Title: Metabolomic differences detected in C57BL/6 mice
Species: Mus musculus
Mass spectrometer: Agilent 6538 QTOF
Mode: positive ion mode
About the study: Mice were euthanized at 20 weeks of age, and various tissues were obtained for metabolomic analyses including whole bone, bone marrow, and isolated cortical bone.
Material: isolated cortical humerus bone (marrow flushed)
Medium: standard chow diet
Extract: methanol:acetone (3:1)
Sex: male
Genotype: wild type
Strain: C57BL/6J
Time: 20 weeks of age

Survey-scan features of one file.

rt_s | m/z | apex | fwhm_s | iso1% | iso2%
326 | 833.504 | 1.5e3 | 11 | - | -
327 | 207.010 | 6.0e3 | 18 | - | -
327 | 838.049 | 4.4e3 | 14 | 50 | -
327 | 111.943 | 3.4e3 | 12 | - | -
327 | 566.367 | 2.1e3 | 10 | - | -
327 | 846.541 | 1.8e3 | 19 | - | -
327 | 262.946 | 1.7e3 | 8 | - | -
327 | 135.098 | 1.6e3 | 12 | - | -
327 | 857.005 | 1.3e3 | 10 | - | -
328 | 130.048 | 8.4e3 | 27 | - | -
328 | 826.511 | 7.0e3 | 8 | 103 | -
328 | 260.948 | 2.4e3 | 15 | - | -
328 | 842.517 | 2.4e3 | 12 | - | -
328 | 475.321 | 2.3e3 | 10 | - | -
328 | 282.277 | 1.4e3 | 19 | - | -
328 | 326.732 | 1.3e3 | 40 | - | -
328 | 198.855 | 1.3e3 | 10 | - | -
328 | 933.529 | 1.3e3 | 15 | - | -
330 | 122.903 | 5.7e3 | 31 | - | -
330 | 558.671 | 4.6e3 | 11 | 128 | -
330 | 254.816 | 3.2e3 | 30 | - | -
330 | 838.059 | 3.0e3 | 14 | 72 | -
330 | 835.001 | 2.8e3 | 10 | - | -
330 | 258.812 | 1.9e3 | 41 | - | -
330 | 753.558 | 1.7e3 | 12 | - | -
330 | 545.279 | 1.3e3 | 8 | - | -
331 | 834.509 | 6.3e3 | 7 | - | -
331 | 824.043 | 3.4e3 | 8 | 89 | -
331 | 490.321 | 2.2e3 | 7 | - | -
331 | 557.020 | 2.1e3 | 7 | 86 | -
331 | 320.905 | 1.8e3 | 11 | - | -
331 | 369.345 | 1.2e3 | 8 | - | -
333 | 488.306 | 4.1e3 | 8 | - | -
333 | 159.003 | 1.5e3 | 11 | - | -
333 | 171.182 | 1.3e3 | 31 | - | -
334 | 257.141 | 5.7e3 | 8 | - | -
334 | 486.287 | 3.5e3 | 8 | - | -
334 | 169.168 | 1.9e3 | 27 | - | -
334 | 257.242 | 1.8e3 | 61 | - | -
334 | 765.510 | 1.3e3 | 16 | - | -
335 | 483.790 | 4.7e3 | 8 | - | -
335 | 469.772 | 4.5e3 | 8 | 58 | -
335 | 462.286 | 3.9e3 | 12 | - | -
335 | 177.019 | 3.1e3 | 30 | - | -
335 | 870.533 | 3.0e3 | 11 | 83 | -
335 | 874.081 | 2.0e3 | 8 | 111 | -
335 | 112.050 | 1.9e3 | 23 | - | -
335 | 452.306 | 1.8e3 | 8 | - | -
335 | 463.296 | 1.7e3 | 10 | - | -
335 | 868.057 | 1.3e3 | 10 | - | -
335 | 199.985 | 1.3e3 | 40 | - | -
337 | 921.509 | 8.1e3 | 8 | 42 | 16
337 | 361.269 | 7.8e3 | 8 | 24 | -
337 | 530.319 | 7.6e3 | 12 | 38 | -
337 | 862.539 | 6.7e3 | 10 | 101 | -
337 | 937.484 | 3.6e3 | 8 | - | -
337 | 480.735 | 3.2e3 | 10 | - | -
337 | 387.283 | 2.6e3 | 7 | - | -
337 | 944.586 | 2.2e3 | 5 | - | -
337 | 916.565 | 2.0e3 | 10 | - | -
337 | 588.015 | 1.7e3 | 8 | 126 | -
337 | 552.294 | 1.4e3 | 8 | - | -
337 | 640.160 | 1.4e3 | 11 | - | -
338 | 549.274 | 8.3e3 | 12 | - | -
338 | 582.697 | 6.7e3 | 10 | 121 | -
338 | 240.095 | 4.6e3 | 10 | - | -
338 | 546.246 | 4.0e3 | 12 | 29 | -
338 | 860.063 | 3.3e3 | 10 | 115 | -
338 | 628.206 | 3.2e3 | 10 | - | -
338 | 564.242 | 2.7e3 | 10 | - | -
338 | 318.908 | 1.7e3 | 20 | - | -
338 | 272.178 | 1.3e3 | 7 | - | -
338 | 496.215 | 1.2e3 | 11 | - | -
338 | 240.235 | 1.2e3 | 19 | - | -
339 | 449.138 | 4.1e3 | 18 | - | -
339 | 856.514 | 3.1e3 | 11 | 62 | -
339 | 581.371 | 2.5e3 | 11 | - | -
339 | 586.228 | 2.5e3 | 15 | - | -
339 | 618.178 | 2.1e3 | 11 | - | -
339 | 753.549 | 1.3e3 | 14 | - | -
339 | 158.092 | 1.3e3 | 5 | - | -
341 | 570.247 | 9.1e3 | 12 | 37 | 18
341 | 848.532 | 6.1e3 | 11 | 84 | -
341 | 341.299 | 4.7e3 | 12 | - | -
341 | 339.284 | 2.9e3 | 16 | - | -
341 | 846.055 | 1.7e3 | 11 | - | -
341 | 655.224 | 1.2e3 | 10 | - | -
341 | 165.135 | 1.2e3 | 11 | - | -
342 | 573.349 | 6.7e3 | 8 | 91 | -
342 | 500.267 | 6.5e3 | 14 | 32 | -
342 | 848.522 | 4.8e3 | 11 | 106 | -
342 | 337.270 | 4.1e3 | 11 | - | -
342 | 522.253 | 2.4e3 | 14 | - | -
342 | 271.978 | 2.0e3 | 11 | - | -
342 | 540.240 | 1.5e3 | 10 | - | -
342 | 542.254 | 1.4e3 | 8 | - | -
343 | 625.506 | 3.6e3 | 14 | 61 | -
343 | 313.269 | 3.2e3 | 14 | - | -
343 | 198.860 | 1.8e3 | 53 | - | -
343 | 110.912 | 1.3e3 | 30 | - | -
343 | 105.107 | 1.2e3 | 14 | - | -
345 | 476.269 | 9.6e3 | 10 | 27 | -
345 | 651.526 | 4.6e3 | 16 | 52 | -
345 | 625.515 | 4.6e3 | 15 | 48 | -
345 | 342.302 | 1.3e3 | 10 | - | -
346 | 933.531 | 7.1e3 | 14 | 45 | -
346 | 907.519 | 4.8e3 | 16 | 58 | -
346 | 498.247 | 3.1e3 | 12 | - | -
346 | 653.543 | 2.2e3 | 16 | - | -
346 | 123.939 | 1.6e3 | 12 | - | -
346 | 436.275 | 1.6e3 | 7 | - | -
348 | 597.370 | 5.9e3 | 10 | 102 | -
348 | 884.556 | 5.1e3 | 7 | 74 | -
348 | 925.502 | 3.5e3 | 14 | 68 | -
348 | 883.520 | 3.3e3 | 15 | - | -
348 | 935.547 | 3.1e3 | 15 | - | -
348 | 881.504 | 3.0e3 | 14 | - | -
348 | 116.106 | 2.5e3 | 19 | - | -
348 | 595.714 | 2.4e3 | 10 | 98 | -
348 | 602.695 | 2.2e3 | 8 | - | -
348 | 947.491 | 2.2e3 | 14 | - | -
348 | 892.543 | 1.8e3 | 14 | 88 | -
348 | 905.504 | 1.7e3 | 19 | - | -
348 | 1005.447 | 1.6e3 | 15 | - | -
348 | 903.487 | 1.6e3 | 11 | - | -
348 | 1001.433 | 1.6e3 | 16 | 66 | 84
348 | 283.833 | 1.5e3 | 25 | - | -
348 | 886.059 | 1.3e3 | 5 | - | -
348 | 999.425 | 1.2e3 | 18 | - | -
348 | 896.594 | 1.2e3 | 8 | - | -
349 | 931.515 | 9.7e3 | 15 | 51 | -
349 | 460.262 | 7.6e3 | 18 | - | -
349 | 943.471 | 3.8e3 | 16 | 68 | 76
349 | 599.497 | 3.3e3 | 18 | 48 | -
349 | 925.514 | 2.8e3 | 16 | 86 | 59
349 | 452.269 | 2.6e3 | 12 | - | -
349 | 989.473 | 2.6e3 | 18 | 66 | 63
349 | 217.097 | 2.5e3 | 10 | - | -
349 | 882.079 | 2.3e3 | 11 | 49 | -
349 | 941.474 | 1.8e3 | 14 | 66 | -
349 | 158.066 | 1.5e3 | 11 | - | -
349 | 1004.446 | 1.3e3 | 10 | - | -
350 | 965.539 | 4.7e3 | 8 | 53 | -
350 | 468.341 | 3.2e3 | 7 | - | -
350 | 601.508 | 2.4e3 | 15 | 54 | -
350 | 109.081 | 1.9e3 | 23 | - | -
350 | 471.243 | 1.7e3 | 16 | - | -
350 | 216.059 | 1.5e3 | 8 | - | -
350 | 949.503 | 1.4e3 | 14 | - | -
350 | 227.000 | 1.3e3 | 16 | - | -
350 | 955.517 | 1.3e3 | 23 | 73 | -
350 | 117.957 | 1.2e3 | 12 | - | -
352 | 471.122 | 8.3e3 | 12 | 24 | -
352 | 588.023 | 7.6e3 | 8 | 83 | -
352 | 491.786 | 5.7e3 | 7 | 44 | -
352 | 603.523 | 4.4e3 | 12 | 32 | -
352 | 493.105 | 4.3e3 | 12 | - | -
352 | 871.046 | 4.0e3 | 7 | 70 | -
352 | 107.965 | 3.8e3 | 25 | - | -
352 | 502.751 | 3.7e3 | 7 | - | -
352 | 724.516 | 1.9e3 | 7 | - | -
352 | 488.298 | 1.8e3 | 18 | - | -
352 | 879.034 | 1.8e3 | 7 | - | -
352 | 138.904 | 1.6e3 | 15 | - | -
352 | 936.547 | 1.4e3 | 14 | 88 | -
353 | 901.538 | 4.8e3 | 8 | 69 | -
353 | 611.039 | 2.7e3 | 10 | - | -
353 | 886.542 | 2.5e3 | 14 | - | -
353 | 868.564 | 1.7e3 | 8 | - | -
353 | 310.016 | 1.6e3 | 14 | - | -
353 | 682.948 | 1.2e3 | 7 | - | -
354 | 395.097 | 9.6e3 | 14 | 17 | -
354 | 882.585 | 9.5e3 | 8 | 50 | -
354 | 900.536 | 8.1e3 | 8 | 40 | -
354 | 507.081 | 5.6e3 | 14 | - | -
354 | 553.079 | 5.5e3 | 15 | 27 | 49
354 | 440.308 | 5.3e3 | 8 | - | -
354 | 511.098 | 4.0e3 | 15 | - | -
354 | 550.318 | 3.8e3 | 7 | 38 | -
354 | 565.035 | 3.5e3 | 11 | - | -
354 | 580.097 | 2.4e3 | 10 | - | -
354 | 141.134 | 2.4e3 | 16 | - | -
354 | 114.955 | 1.8e3 | 18 | - | -
354 | 945.277 | 1.8e3 | 8 | - | -
354 | 569.052 | 1.7e3 | 14 | - | -
354 | 505.078 | 1.7e3 | 10 | - | -
354 | 624.993 | 1.5e3 | 12 | - | -
354 | 638.050 | 1.4e3 | 7 | - | -
356 | 489.113 | 8.7e3 | 15 | 23 | -
356 | 876.541 | 5.5e3 | 7 | 60 | -
356 | 923.293 | 3.5e3 | 11 | - | -
356 | 509.072 | 3.0e3 | 12 | - | -
356 | 901.310 | 2.9e3 | 10 | - | -
356 | 550.098 | 2.3e3 | 15 | - | -
356 | 116.102 | 2.2e3 | 11 | - | -
356 | 568.330 | 2.2e3 | 7 | - | -
356 | 567.029 | 2.0e3 | 14 | - | -
357 | 166.133 | 5.6e3 | 10 | - | -
357 | 444.756 | 5.4e3 | 8 | - | -
357 | 906.570 | 4.2e3 | 7 | 103 | -
357 | 446.261 | 3.3e3 | 5 | - | -
357 | 972.485 | 3.2e3 | 7 | - | -
357 | 217.103 | 2.8e3 | 25 | - | -
357 | 878.682 | 2.5e3 | 5 | - | -
357 | 974.485 | 2.2e3 | 5 | - | -
357 | 610.730 | 2.2e3 | 10 | - | -
357 | 546.100 | 1.9e3 | 15 | - | -
357 | 986.439 | 1.8e3 | 8 | - | -
358 | 914.525 | 9.0e3 | 10 | 62 | 53
358 | 862.621 | 7.8e3 | 8 | 53 | -
358 | 912.509 | 5.5e3 | 7 | - | -
358 | 548.101 | 5.2e3 | 18 | - | -
358 | 926.485 | 4.6e3 | 12 | 62 | 68
358 | 870.540 | 4.5e3 | 18 | - | -
358 | 864.634 | 4.3e3 | 10 | - | -
358 | 876.673 | 3.8e3 | 7 | - | -
358 | 848.030 | 3.4e3 | 5 | - | -
358 | 869.518 | 3.3e3 | 7 | - | -
358 | 254.039 | 3.0e3 | 7 | - | -
358 | 932.496 | 2.9e3 | 10 | - | -
358 | 1284.743 | 2.8e3 | 5 | - | -
358 | 930.494 | 2.6e3 | 11 | - | -
358 | 1282.724 | 2.5e3 | 8 | - | -
358 | 975.511 | 2.3e3 | 5 | - | -
360 | 849.539 | 8.5e3 | 7 | 70 | -
360 | 1256.709 | 7.7e3 | 8 | 71 | 44
360 | 872.547 | 7.2e3 | 7 | 56 | -
360 | 432.751 | 6.4e3 | 12 | 54 | -
360 | 843.559 | 6.0e3 | 5 | - | -
360 | 433.758 | 4.7e3 | 8 | - | -
360 | 841.573 | 4.5e3 | 8 | - | -
360 | 849.038 | 4.3e3 | 7 | - | -
360 | 850.042 | 3.8e3 | 5 | 154 | -
360 | 1246.332 | 3.7e3 | 5 | - | -
360 | 946.461 | 3.6e3 | 8 | - | -
360 | 574.240 | 3.0e3 | 12 | - | -
360 | 922.462 | 2.4e3 | 11 | - | -
360 | 866.649 | 2.3e3 | 7 | - | -
360 | 1252.821 | 2.3e3 | 5 | 130 | -
360 | 971.475 | 2.1e3 | 10 | - | -
360 | 1265.320 | 1.8e3 | 5 | - | -
361 | 430.742 | 9.8e3 | 8 | 67 | -
361 | 383.161 | 7.8e3 | 10 | - | -
361 | 898.460 | 7.7e3 | 10 | 65 | -
361 | 913.515 | 7.1e3 | 10 | - | -
361 | 1278.691 | 6.6e3 | 7 | 77 | 51
361 | 831.056 | 6.5e3 | 7 | 50 | -
361 | 830.044 | 5.7e3 | 7 | - | -
361 | 902.478 | 5.5e3 | 7 | - | -
361 | 1233.324 | 5.4e3 | 5 | - | -
361 | 896.523 | 5.3e3 | 7 | 63 | -
361 | 947.481 | 4.9e3 | 10 | 79 | 46
361 | 908.489 | 4.8e3 | 8 | - | -
361 | 904.479 | 3.4e3 | 5 | 64 | -
361 | 1238.305 | 3.3e3 | 8 | 98 | -
361 | 944.458 | 3.3e3 | 11 | - | -
361 | 1231.313 | 3.2e3 | 8 | 128 | -
361 | 246.529 | 3.2e3 | 18 | - | -
361 | 1300.678 | 3.1e3 | 7 | 76 | -
361 | 956.415 | 3.1e3 | 18 | - | -
361 | 822.018 | 3.0e3 | 10 | - | -
361 | 422.753 | 2.3e3 | 8 | - | -
361 | 1246.839 | 2.0e3 | 5 | - | -
361 | 175.118 | 1.8e3 | 20 | - | -
363 | 889.514 | 7.5e3 | 8 | 81 | -
363 | 811.027 | 6.9e3 | 7 | - | -
363 | 823.025 | 6.4e3 | 5 | - | -
363 | 418.744 | 5.9e3 | 8 | - | -
363 | 852.670 | 5.6e3 | 8 | - | -
363 | 359.163 | 5.3e3 | 8 | - | -
363 | 892.547 | 4.2e3 | 7 | 80 | -
363 | 363.155 | 4.0e3 | 7 | - | -
363 | 1219.322 | 3.8e3 | 10 | 134 | -
363 | 876.490 | 3.7e3 | 12 | - | -
363 | 1254.694 | 3.2e3 | 5 | - | -
363 | 1226.310 | 3.2e3 | 10 | 110 | 76
363 | 1207.821 | 2.9e3 | 7 | 130 | -
363 | 1235.349 | 2.4e3 | 5 | - | -
363 | 1250.304 | 2.4e3 | 8 | 95 | -
363 | 958.416 | 2.3e3 | 7 | - | -
363 | 1244.324 | 2.2e3 | 7 | 98 | -
364 | 524.265 | 8.9e3 | 7 | - | -
364 | 862.499 | 8.6e3 | 11 | 54 | -
364 | 602.703 | 7.1e3 | 7 | 96 | -
364 | 812.027 | 6.5e3 | 5 | - | -
364 | 1009.564 | 4.9e3 | 8 | 57 | -
364 | 420.247 | 4.4e3 | 10 | - | -
364 | 884.488 | 3.9e3 | 19 | - | -
364 | 805.046 | 3.8e3 | 5 | - | -
364 | 923.484 | 3.2e3 | 11 | 92 | 95
364 | 601.048 | 3.0e3 | 5 | 128 | -
364 | 1209.327 | 2.9e3 | 5 | - | -
364 | 927.510 | 2.2e3 | 10 | - | -
364 | 920.458 | 1.7e3 | 19 | - | -
365 | 502.323 | 8.0e3 | 15 | - | -
365 | 864.509 | 6.8e3 | 11 | - | -
365 | 420.754 | 6.7e3 | 7 | - | -
365 | 513.799 | 6.5e3 | 8 | - | -
365 | 421.760 | 5.5e3 | 10 | 42 | -
365 | 878.486 | 4.3e3 | 7 | 67 | 97
365 | 1197.829 | 3.2e3 | 5 | 91 | -
365 | 814.040 | 2.9e3 | 7 | - | -
365 | 877.480 | 2.6e3 | 10 | - | -
365 | 883.506 | 2.2e3 | 11 | - | -
365 | 875.543 | 2.1e3 | 10 | - | -
367 | 866.523 | 7.9e3 | 10 | 72 | -
367 | 865.514 | 6.1e3 | 11 | - | -
367 | 860.527 | 4.8e3 | 12 | - | -
367 | 793.042 | 4.4e3 | 10 | - | -
367 | 413.763 | 4.0e3 | 7 | - | -
367 | 1184.829 | 2.7e3 | 5 | - | -
367 | 1191.320 | 2.6e3 | 7 | - | -
367 | 1203.311 | 2.4e3 | 5 | 129 | -
367 | 1195.822 | 2.2e3 | 5 | 127 | -
368 | 335.159 | 8.9e3 | 10 | - | -
368 | 782.053 | 8.5e3 | 5 | 66 | -
368 | 626.716 | 7.9e3 | 10 | 92 | -
368 | 408.749 | 7.5e3 | 7 | - | -
368 | 781.042 | 7.3e3 | 8 | - | -
368 | 850.466 | 7.2e3 | 8 | - | -
368 | 852.470 | 7.0e3 | 7 | - | -
368 | 854.473 | 5.0e3 | 7 | 51 | -
368 | 794.051 | 4.7e3 | 7 | - | -
368 | 380.205 | 3.1e3 | 12 | - | -
368 | 341.170 | 3.0e3 | 10 | - | -
368 | 843.519 | 3.0e3 | 10 | - | -
368 | 896.454 | 3.0e3 | 11 | 77 | -
368 | 901.495 | 2.9e3 | 8 | - | -
368 | 1168.319 | 2.9e3 | 5 | - | -
368 | 1172.324 | 2.8e3 | 5 | - | -
368 | 802.039 | 2.7e3 | 7 | - | -
368 | 1201.303 | 2.6e3 | 8 | - | -
368 | 1183.320 | 2.5e3 | 7 | - | -
368 | 1162.331 | 2.3e3 | 5 | - | -
369 | 406.740 | 9.2e3 | 8 | 53 | -
369 | 752.509 | 8.4e3 | 7 | - | -
369 | 839.499 | 6.6e3 | 8 | - | -
369 | 476.307 | 5.7e3 | 11 | - | -
369 | 899.480 | 3.9e3 | 5 | - | -
369 | 490.360 | 3.4e3 | 8 | - | -
369 | 768.033 | 3.3e3 | 5 | - | -
369 | 625.402 | 3.1e3 | 10 | - | -
369 | 393.737 | 3.1e3 | 10 | - | -
369 | 892.528 | 2.0e3 | 11 | - | -
369 | 309.147 | 1.7e3 | 7 | - | -
371 | 814.546 | 9.0e3 | 7 | - | -
371 | 395.215 | 6.7e3 | 11 | - | -
371 | 394.745 | 6.6e3 | 7 | - | -
371 | 401.762 | 6.2e3 | 8 | - | -
371 | 311.162 | 4.9e3 | 10 | - | -
371 | 716.553 | 4.9e3 | 10 | 41 | -
371 | 217.103 | 4.2e3 | 7 | - | -
371 | 354.185 | 3.4e3 | 8 | - | -
371 | 397.209 | 2.7e3 | 7 | - | -
371 | 770.049 | 2.6e3 | 5 | - | -
371 | 315.156 | 2.4e3 | 5 | - | -
372 | 704.511 | 9.3e3 | 7 | 39 | -
372 | 464.345 | 7.9e3 | 10 | - | -
372 | 617.374 | 7.8e3 | 5 | 112 | -
372 | 313.165 | 5.9e3 | 11 | - | -
372 | 395.741 | 4.4e3 | 5 | - | -
372 | 401.260 | 3.6e3 | 10 | - | -
372 | 914.563 | 1.9e3 | 11 | - | -
373 | 450.289 | 3.9e3 | 7 | - | -
373 | 714.534 | 3.3e3 | 7 | - | -
373 | 113.068 | 2.5e3 | 26 | - | -
373 | 132.075 | 1.8e3 | 38 | - | -
373 | 947.504 | 1.4e3 | 7 | - | -
375 | 118.120 | 5.1e3 | 155 | - | -
375 | 910.540 | 3.0e3 | 23 | 71 | 52
375 | 858.506 | 2.7e3 | 10 | - | -
375 | 438.282 | 2.2e3 | 15 | - | -
375 | 969.489 | 1.9e3 | 11 | - | -
375 | 943.476 | 1.8e3 | 19 | 86 | -
376 | 116.106 | 2.7e3 | 19 | - | -
376 | 128.140 | 2.1e3 | 19 | - | -
376 | 191.038 | 1.9e3 | 25 | - | -
376 | 927.583 | 1.6e3 | 10 | - | -
376 | 934.534 | 1.5e3 | 14 | - | -
376 | 472.240 | 1.5e3 | 18 | - | -
376 | 948.489 | 1.4e3 | 11 | - | -
376 | 127.971 | 1.3e3 | 5 | - | -
377 | 139.100 | 7.0e3 | 11 | - | -
377 | 546.279 | 6.9e3 | 10 | 50 | -
377 | 535.811 | 6.9e3 | 7 | 37 | -
377 | 641.728 | 6.1e3 | 7 | - | -
377 | 642.062 | 3.3e3 | 5 | - | -
377 | 881.595 | 2.9e3 | 8 | - | -
377 | 441.301 | 2.7e3 | 8 | - | -
377 | 101.114 | 2.6e3 | 18 | - | -
377 | 567.269 | 2.5e3 | 5 | - | -
377 | 123.962 | 2.2e3 | 10 | - | -
377 | 646.715 | 2.2e3 | 7 | - | -
377 | 903.580 | 2.1e3 | 11 | - | -
377 | 439.287 | 2.1e3 | 10 | - | -
377 | 106.062 | 1.8e3 | 41 | - | -
377 | 921.536 | 1.5e3 | 10 | - | -
377 | 546.100 | 1.3e3 | 5 | - | -
379 | 899.556 | 4.0e3 | 11 | 61 | 77
379 | 440.294 | 3.2e3 | 14 | 58 | -
